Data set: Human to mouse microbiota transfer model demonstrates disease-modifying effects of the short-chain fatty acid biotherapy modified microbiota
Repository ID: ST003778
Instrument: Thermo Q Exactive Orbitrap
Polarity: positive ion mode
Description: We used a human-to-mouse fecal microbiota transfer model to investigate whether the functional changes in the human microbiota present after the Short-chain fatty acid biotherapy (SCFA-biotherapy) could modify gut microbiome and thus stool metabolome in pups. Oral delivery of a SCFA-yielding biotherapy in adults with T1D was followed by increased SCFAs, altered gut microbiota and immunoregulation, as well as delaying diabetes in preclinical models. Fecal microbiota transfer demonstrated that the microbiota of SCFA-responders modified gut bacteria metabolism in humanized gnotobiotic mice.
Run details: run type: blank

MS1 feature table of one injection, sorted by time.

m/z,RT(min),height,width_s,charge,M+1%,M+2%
779.2311,3.17,1.2e5,14,-,-,-
777.2340,3.19,3.0e5,15,-,-,-
758.2233,3.19,2.6e5,20,1,73,75
704.2141,3.19,2.4e5,12,1,45,-
1074.3071,3.19,1.2e5,24,-,-,-
1072.3085,3.19,9.5e4,17,-,-,-
685.4360,3.21,2.7e5,18,1,56,-
924.2732,3.21,2.6e5,12,1,73,-
220.1786,3.21,1.1e5,51,-,-,-
624.2371,3.21,1.1e5,15,-,-,-
702.2138,3.22,4.0e5,13,-,-,-
628.1954,3.22,3.9e5,15,1,63,44
1000.2870,3.22,1.3e5,12,1,67,45
702.4144,3.22,1.1e5,11,-,-,-
776.2330,3.24,3.7e5,19,-,-,-
703.2152,3.24,3.0e5,14,-,-,-
554.1760,3.24,2.8e5,21,1,54,-
778.2321,3.24,2.7e5,12,-,-,-
392.2878,3.25,2.3e5,83,-,-,-
281.0527,3.25,1.2e5,29,-,-,-
1196.8257,3.25,1.1e5,20,-,-,-
600.4058,3.27,8.7e4,15,-,-,-
419.3162,3.28,2.0e5,27,-,-,-
371.3163,3.28,1.2e5,23,-,-,-
371.1017,3.30,1.9e5,38,-,-,-
447.3474,3.30,1.1e5,30,-,-,-
556.1761,3.30,1.1e5,27,-,-,-
480.1577,3.32,2.1e5,26,-,-,-
519.1401,3.32,9.3e4,18,-,-,-
340.3035,3.33,1.6e5,28,-,-,-
388.3432,3.33,8.8e4,19,-,-,-
379.2382,3.35,4.5e5,79,-,-,-
227.0863,3.35,1.3e5,19,-,-,-
166.0895,3.35,1.2e5,14,-,-,-
115.0868,3.38,1.0e5,32,-,-,-
236.0924,3.39,9.5e4,17,-,-,-
415.1728,3.39,8.5e4,10,-,-,-
378.3584,3.41,4.3e5,33,-,-,-
331.3212,3.41,1.9e5,63,-,-,-
202.0695,3.41,1.1e5,39,-,-,-
156.1387,3.41,8.6e4,7,-,-,-
361.3317,3.43,2.9e5,54,-,-,-
299.2589,3.43,1.9e5,32,-,-,-
389.1126,3.43,1.9e5,40,-,-,-
304.2197,3.43,1.8e5,8,-,-,-
252.1597,3.43,1.2e5,23,-,-,-
316.1892,3.43,9.9e4,10,-,-,-
250.0868,3.43,8.9e4,14,-,-,-
111.1127,3.43,8.7e4,7,-,-,-
455.3842,3.44,2.1e5,56,-,-,-
166.0868,3.44,1.4e5,4,-,-,-
340.3567,3.44,1.2e5,14,-,-,-
384.3271,3.44,1.1e5,24,-,-,-
340.2170,3.46,1.7e5,21,-,-,-
379.3614,3.46,1.1e5,19,-,-,-
304.2942,3.47,3.8e5,28,-,-,-
98.0714,3.47,3.0e5,7,-,-,-
140.0823,3.47,2.2e5,14,-,-,-
101.0712,3.47,2.0e5,13,-,-,-
336.3280,3.47,1.7e5,30,-,-,-
156.0771,3.47,1.4e5,17,-,-,-
395.2475,3.47,1.3e5,24,-,-,-
334.3329,3.47,1.1e5,5,-,-,-
330.2644,3.47,1.0e5,17,-,-,-
290.2776,3.49,9.8e4,20,-,-,-
314.2695,3.49,9.2e4,24,-,-,-
271.2275,3.50,2.4e5,18,-,-,-
297.0831,3.50,1.8e5,60,-,-,-
316.2852,3.50,1.6e5,39,-,-,-
348.2749,3.50,1.5e5,21,-,-,-
277.1806,3.53,3.9e5,72,-,-,-
227.0863,3.53,1.1e5,7,-,-,-
281.2482,3.53,9.5e4,15,-,-,-
454.3810,3.53,8.5e4,9,-,-,-
347.3161,3.55,2.5e5,37,-,-,-
307.3044,3.55,1.4e5,32,-,-,-
295.2270,3.55,1.2e5,24,-,-,-
342.2656,3.55,1.1e5,14,-,-,-
280.2637,3.55,1.1e5,7,-,-,-
297.2429,3.57,1.8e5,62,-,-,-
304.2196,3.57,1.6e5,9,-,-,-
312.3266,3.57,8.7e4,30,-,-,-
275.2587,3.58,3.7e5,71,-,-,-
350.3271,3.58,2.0e5,78,-,-,-
128.0822,3.58,1.9e5,4,-,-,-
382.2955,3.58,1.7e5,18,-,-,-
356.2076,3.58,1.2e5,31,-,-,-
158.0973,3.58,8.6e4,8,-,-,-
337.2379,3.60,3.5e5,19,-,-,-
378.2491,3.60,1.3e5,13,-,-,-
183.0659,3.60,8.9e4,8,-,-,-
334.3327,3.61,9.1e4,8,-,-,-
200.1646,3.61,8.7e4,29,-,-,-
438.3787,3.63,1.7e5,40,-,-,-
277.1291,3.63,1.3e5,15,-,-,-
284.2225,3.63,1.0e5,11,-,-,-
315.1963,3.63,1.0e5,12,-,-,-
245.1753,3.63,1.0e5,12,-,-,-
219.1962,3.64,3.0e5,33,-,-,-
286.2018,3.64,1.8e5,35,-,-,-
281.1653,3.64,1.7e5,31,-,-,-
335.2225,3.64,1.3e5,15,-,-,-
289.2578,3.64,1.2e5,23,-,-,-
254.1860,3.64,1.1e5,43,-,-,-
338.2407,3.64,1.1e5,8,-,-,-
214.1524,3.66,3.6e5,27,-,-,-
267.1725,3.66,3.5e5,59,-,-,-
308.2438,3.66,2.1e5,20,-,-,-
340.2170,3.66,2.1e5,5,-,-,-
279.2322,3.66,1.9e5,38,-,-,-
319.2274,3.66,1.8e5,21,-,-,-
323.2224,3.66,1.6e5,16,-,-,-
241.1805,3.66,1.4e5,15,-,-,-
332.1203,3.66,1.3e5,26,-,-,-
206.0901,3.66,1.3e5,22,-,-,-
348.2569,3.66,1.0e5,11,-,-,-
454.3809,3.66,9.9e4,16,-,-,-
346.2590,3.66,9.2e4,24,-,-,-
292.2853,3.68,4.1e5,72,-,-,-
354.2644,3.68,3.5e5,23,-,-,-
236.0741,3.68,2.5e5,24,-,-,-
321.3199,3.68,2.3e5,38,-,-,-
266.2331,3.68,1.9e5,28,-,-,-
253.2169,3.68,1.7e5,55,-,-,-
240.1085,3.68,1.3e5,13,-,-,-
336.2543,3.68,1.3e5,17,-,-,-
224.1132,3.68,1.2e5,50,-,-,-
168.0660,3.68,1.2e5,8,-,-,-
279.1758,3.68,1.1e5,18,-,-,-
125.0712,3.68,1.1e5,15,-,-,-
303.2327,3.68,1.1e5,16,-,-,-
213.1596,3.68,1.1e5,13,-,-,-
318.2279,3.68,1.0e5,5,-,-,-
231.1598,3.68,1.0e5,11,-,-,-
273.1705,3.68,9.6e4,7,-,-,-
291.2538,3.69,4.4e5,31,1,20,-
219.0870,3.69,4.3e5,21,-,-,-
276.2175,3.69,4.0e5,25,-,-,-
332.2800,3.69,3.8e5,36,-,-,-
329.0058,3.69,2.3e5,22,-,-,-
253.1439,3.69,1.3e5,22,-,-,-
261.2072,3.69,1.2e5,9,-,-,-
679.4516,3.69,1.0e5,7,-,-,-
156.0773,3.69,1.0e5,12,-,-,-
208.2064,3.69,8.8e4,5,-,-,-
190.0505,3.71,3.7e5,23,-,-,-
235.1699,3.71,2.9e5,71,-,-,-
257.0427,3.71,2.4e5,11,-,-,-
245.0791,3.71,2.4e5,35,-,-,-
327.0087,3.71,2.0e5,64,-,-,-
309.2833,3.71,1.9e5,27,-,-,-
316.1905,3.71,1.6e5,18,-,-,-
306.1918,3.71,1.4e5,23,-,-,-
269.1754,3.71,1.4e5,22,-,-,-
244.1545,3.71,1.4e5,25,-,-,-
222.1706,3.72,2.3e5,20,-,-,-
250.0866,3.72,1.1e5,8,-,-,-
249.2063,3.74,4.5e5,24,-,-,-
185.1544,3.74,3.6e5,66,-,-,-
237.1855,3.74,3.1e5,69,-,-,-
192.1836,3.74,2.0e5,66,-,-,-
291.2171,3.74,1.9e5,21,-,-,-
180.1152,3.74,1.7e5,18,-,-,-
238.1443,3.74,1.3e5,22,-,-,-
326.2336,3.74,1.1e5,16,-,-,-
760.2194,3.74,1.0e5,6,-,-,-
124.0872,3.74,9.0e4,10,-,-,-
338.2699,3.75,1.6e5,14,-,-,-
99.0442,3.75,1.4e5,18,-,-,-
167.1436,3.75,1.4e5,22,-,-,-
223.0855,3.75,1.1e5,8,-,-,-
280.2641,3.75,9.5e4,8,-,-,-
320.2438,3.77,2.8e5,23,-,-,-
217.1805,3.77,2.0e5,23,-,-,-
265.1440,3.77,1.7e5,18,-,-,-
381.3127,3.77,1.2e5,14,-,-,-
324.2022,3.77,1.2e5,11,-,-,-
290.8849,3.77,9.7e4,9,-,-,-
95.0857,3.78,1.7e5,30,-,-,-
223.1701,3.78,1.6e5,21,-,-,-
247.1546,3.78,1.5e5,23,-,-,-
187.1337,3.78,1.3e5,15,-,-,-
201.2052,3.78,1.3e5,15,-,-,-
223.1328,3.78,1.2e5,7,-,-,-
216.1600,3.78,1.0e5,17,-,-,-
213.1860,3.78,9.2e4,20,-,-,-
272.1860,3.80,4.2e5,11,-,-,-
255.1595,3.80,2.6e5,18,-,-,-
348.3477,3.80,1.6e5,65,-,-,-
317.2118,3.80,1.0e5,13,-,-,-
210.1130,3.80,9.3e4,7,-,-,-
210.1942,3.82,2.6e5,20,-,-,-
233.1753,3.82,2.3e5,24,-,-,-
464.8828,3.82,1.1e5,11,-,-,-
89.0596,3.83,3.1e5,5,-,-,-
262.1442,3.83,1.8e5,98,-,-,-
372.3118,3.83,1.4e5,16,-,-,-
336.3105,3.83,1.3e5,33,-,-,-
777.2347,3.83,9.3e4,11,-,-,-
322.2382,3.85,3.0e5,22,-,-,-
316.3218,3.85,2.4e5,36,-,-,-
441.3706,3.85,1.6e5,42,-,-,-
183.1500,3.85,1.4e5,17,-,-,-
255.1960,3.85,1.2e5,21,-,-,-
264.1814,3.85,1.1e5,7,-,-,-
141.0915,3.85,1.1e5,23,-,-,-
140.0823,3.85,1.0e5,10,-,-,-
850.2510,3.85,9.6e4,8,-,-,-
226.1075,3.85,9.6e4,14,-,-,-
161.0970,3.86,4.5e5,72,-,-,-
256.2276,3.86,3.5e5,59,-,-,-
221.1177,3.86,2.0e5,73,-,-,-
685.4360,3.86,1.5e5,28,-,-,-
257.1753,3.86,1.4e5,24,-,-,-
342.2481,3.88,2.7e5,15,-,-,-
197.1544,3.88,2.5e5,63,-,-,-
166.0886,3.88,1.7e5,15,-,-,-
149.1329,3.88,1.4e5,31,-,-,-
228.1344,3.88,1.3e5,11,-,-,-
221.1394,3.89,1.5e5,24,-,-,-
128.9490,3.89,1.5e5,48,-,-,-
113.0600,3.89,1.4e5,38,-,-,-
270.2066,3.89,1.2e5,7,-,-,-
241.1802,3.89,1.1e5,14,-,-,-
175.0971,3.91,2.7e5,19,-,-,-
251.1282,3.91,2.2e5,15,-,-,-
115.0756,3.91,1.8e5,29,-,-,-
343.3078,3.91,1.5e5,16,-,-,-
159.0584,3.91,1.4e5,9,-,-,-
169.1591,3.91,1.2e5,8,-,-,-
153.1019,3.91,1.1e5,7,-,-,-
207.1331,3.92,3.1e5,6,-,-,-
157.1229,3.92,2.8e5,28,-,-,-
254.2120,3.92,2.3e5,15,-,-,-
183.1386,3.94,3.7e5,56,-,-,-
193.1593,3.94,3.4e5,57,-,-,-
243.1596,3.94,2.2e5,61,-,-,-
111.0443,3.94,1.8e5,29,-,-,-
294.2064,3.94,1.8e5,75,-,-,-
231.1596,3.94,1.3e5,10,-,-,-
292.8767,3.94,9.6e4,11,-,-,-
101.0961,3.96,4.2e5,20,-,-,-
242.2121,3.96,2.7e5,18,-,-,-
240.1964,3.96,2.0e5,13,-,-,-
235.1550,3.96,1.5e5,57,-,-,-
679.5722,3.96,1.5e5,13,-,-,-
309.2279,3.96,1.4e5,8,-,-,-
352.2507,3.96,1.4e5,20,-,-,-
258.2070,3.97,2.9e5,17,-,-,-
168.1236,3.97,2.2e5,17,-,-,-
239.0900,3.97,1.6e5,20,-,-,-
227.0863,3.97,1.5e5,39,-,-,-
202.1808,3.97,1.5e5,22,-,-,-
679.4514,3.97,1.4e5,27,-,-,-
189.1490,3.97,1.2e5,15,-,-,-
207.1863,3.99,3.8e5,11,-,-,-
224.2042,3.99,1.9e5,8,-,-,-
145.9859,3.99,1.4e5,11,-,-,-
151.0896,3.99,1.3e5,4,-,-,-
357.1452,3.99,1.2e5,14,-,-,-
319.8958,3.99,8.7e4,5,-,-,-
125.0964,4.00,2.9e5,71,-,-,-
239.1632,4.00,2.2e5,27,-,-,-
207.0824,4.00,1.6e5,6,-,-,-
290.2777,4.00,1.5e5,24,-,-,-
307.3042,4.00,1.5e5,20,-,-,-
199.0974,4.00,1.5e5,23,-,-,-
213.1124,4.00,1.4e5,10,-,-,-
163.0395,4.00,1.3e5,20,-,-,-
250.1786,4.02,2.8e5,27,-,-,-
163.1122,4.02,2.3e5,53,-,-,-
256.1658,4.02,1.6e5,57,-,-,-
223.1699,4.02,1.6e5,40,-,-,-
128.9587,4.02,1.5e5,24,-,-,-
219.1133,4.02,1.5e5,22,-,-,-
149.0601,4.02,1.4e5,8,-,-,-
211.0972,4.02,1.3e5,7,-,-,-
290.8848,4.02,1.3e5,13,-,-,-
203.1288,4.04,1.6e5,11,-,-,-
206.0901,4.04,1.6e5,31,-,-,-
183.1748,4.04,1.4e5,32,-,-,-
213.1596,4.04,1.3e5,15,-,-,-
520.3345,4.04,1.2e5,16,-,-,-
179.1437,4.04,1.1e5,14,-,-,-
257.1003,4.04,9.7e4,8,-,-,-
339.3458,4.05,2.3e5,57,-,-,-
758.2227,4.05,1.8e5,37,-,-,-
306.1919,4.05,1.2e5,11,-,-,-
142.1231,4.07,4.5e5,73,-,-,-
331.7567,4.07,2.8e5,14,-,-,-
274.2019,4.07,2.6e5,16,-,-,-
101.0599,4.07,2.3e5,17,-,-,-
186.1860,4.07,2.3e5,68,-,-,-
295.2388,4.07,2.1e5,38,-,-,-
336.3279,4.07,1.7e5,12,-,-,-
173.1734,4.07,1.7e5,58,-,-,-
157.0865,4.07,1.3e5,6,-,-,-
101.0712,4.07,1.2e5,9,-,-,-
164.0923,4.07,1.2e5,8,-,-,-
221.1541,4.07,1.1e5,12,-,-,-
316.2852,4.07,1.1e5,8,-,-,-
181.0865,4.07,9.7e4,9,-,-,-
207.1275,4.08,4.0e5,14,-,-,-
354.3374,4.08,3.1e5,79,-,-,-
121.0287,4.08,1.7e5,66,-,-,-
111.0807,4.08,1.7e5,22,-,-,-
215.1846,4.08,1.7e5,10,-,-,-
224.2288,4.08,1.4e5,9,-,-,-
409.3436,4.08,1.4e5,48,-,-,-
151.0898,4.08,1.2e5,9,-,-,-
193.1231,4.08,1.2e5,8,-,-,-
286.2747,4.08,1.2e5,25,-,-,-
365.3464,4.08,1.0e5,11,-,-,-
207.1230,4.10,2.6e5,17,-,-,-
354.2435,4.10,1.5e5,71,-,-,-
229.1545,4.10,1.1e5,8,-,-,-
628.1951,4.10,9.9e4,15,-,-,-
212.9364,4.11,1.4e5,30,-,-,-
230.1393,4.11,1.3e5,7,-,-,-
212.0334,4.11,1.1e5,18,-,-,-
310.2387,4.13,1.9e5,72,-,-,-
201.1682,4.13,1.3e5,22,-,-,-
217.2002,4.13,1.3e5,15,-,-,-
253.1436,4.13,1.2e5,9,-,-,-
314.2177,4.14,1.9e5,11,-,-,-
173.1656,4.14,1.7e5,22,-,-,-
222.1706,4.14,1.7e5,20,-,-,-
253.9241,4.14,1.6e5,42,-,-,-
202.1446,4.14,1.5e5,10,-,-,-
246.1703,4.14,1.5e5,22,-,-,-
284.2226,4.14,1.3e5,12,-,-,-
319.8960,4.14,1.2e5,10,-,-,-
228.1693,4.14,1.1e5,16,-,-,-
89.0711,4.14,1.0e5,8,-,-,-
169.0864,4.16,2.0e5,31,-,-,-
129.0914,4.16,1.2e5,12,-,-,-
193.0721,4.16,1.2e5,8,-,-,-
238.1795,4.16,1.2e5,9,-,-,-
251.1281,4.16,1.1e5,11,-,-,-
304.2128,4.18,2.5e5,77,-,-,-
301.1416,4.19,2.5e5,42,-,-,-
210.1857,4.19,2.2e5,54,-,-,-
256.2642,4.19,2.1e5,78,-,-,-
163.1479,4.19,1.9e5,24,-,-,-
166.0881,4.19,1.8e5,10,-,-,-
282.1472,4.19,1.7e5,10,-,-,-
180.1753,4.19,1.6e5,9,-,-,-
149.0600,4.19,1.3e5,6,-,-,-
114.0664,4.19,1.2e5,7,-,-,-
183.1498,4.19,9.9e4,8,-,-,-
351.7524,4.21,2.1e5,23,-,-,-
266.1239,4.21,1.5e5,11,-,-,-
279.2323,4.21,1.3e5,18,-,-,-
250.0517,4.21,1.2e5,8,-,-,-
452.3580,4.21,1.1e5,7,-,-,-
340.3275,4.21,1.1e5,9,-,-,-
682.4836,4.21,9.9e4,6,-,-,-
227.1284,4.22,2.0e5,78,-,-,-
191.1437,4.22,1.3e5,14,-,-,-
245.1753,4.22,1.3e5,17,-,-,-
154.0867,4.22,1.1e5,8,-,-,-
198.1859,4.24,3.9e5,36,-,-,-
272.2589,4.24,3.3e5,70,-,-,-
284.2955,4.24,2.5e5,55,-,-,-
215.1648,4.24,1.7e5,71,-,-,-
309.2831,4.24,1.6e5,34,-,-,-
238.1443,4.24,1.4e5,5,-,-,-
145.1340,4.26,2.0e5,20,-,-,-
319.2277,4.26,1.6e5,10,-,-,-
702.4973,4.26,1.2e5,6,-,-,-
227.2122,4.27,3.4e5,56,-,-,-
251.1648,4.27,1.7e5,99,-,-,-
254.1856,4.27,1.6e5,19,-,-,-
476.3065,4.27,1.5e5,18,-,-,-
270.1928,4.27,1.5e5,22,-,-,-
357.2831,4.27,1.1e5,14,-,-,-
166.1443,4.29,4.3e5,17,-,-,-
432.2810,4.29,1.6e5,29,-,-,-
291.2174,4.29,1.5e5,39,-,-,-
184.1340,4.29,1.1e5,22,-,-,-
123.1171,4.30,3.5e5,62,-,-,-
211.1336,4.30,2.9e5,33,-,-,-
131.1070,4.32,3.0e5,23,-,-,-
449.1931,4.32,1.6e5,30,-,-,-
130.1230,4.32,1.1e5,11,-,-,-
296.0521,4.32,9.6e4,6,-,-,-
150.1211,4.33,1.6e5,9,-,-,-
318.2284,4.33,1.5e5,11,-,-,-
198.1133,4.33,1.2e5,7,-,-,-
226.2174,4.33,1.1e5,11,-,-,-
196.1341,4.33,8.8e4,11,-,-,-
209.1391,4.35,1.9e5,15,-,-,-
117.0549,4.37,1.9e5,52,-,-,-
152.1074,4.37,1.4e5,11,-,-,-
308.2436,4.37,1.3e5,13,-,-,-
87.0442,4.37,1.3e5,7,-,-,-
111.1131,4.37,1.2e5,14,-,-,-
342.2661,4.37,1.2e5,18,-,-,-
202.0695,4.37,1.1e5,25,-,-,-
288.1089,4.37,1.1e5,13,-,-,-
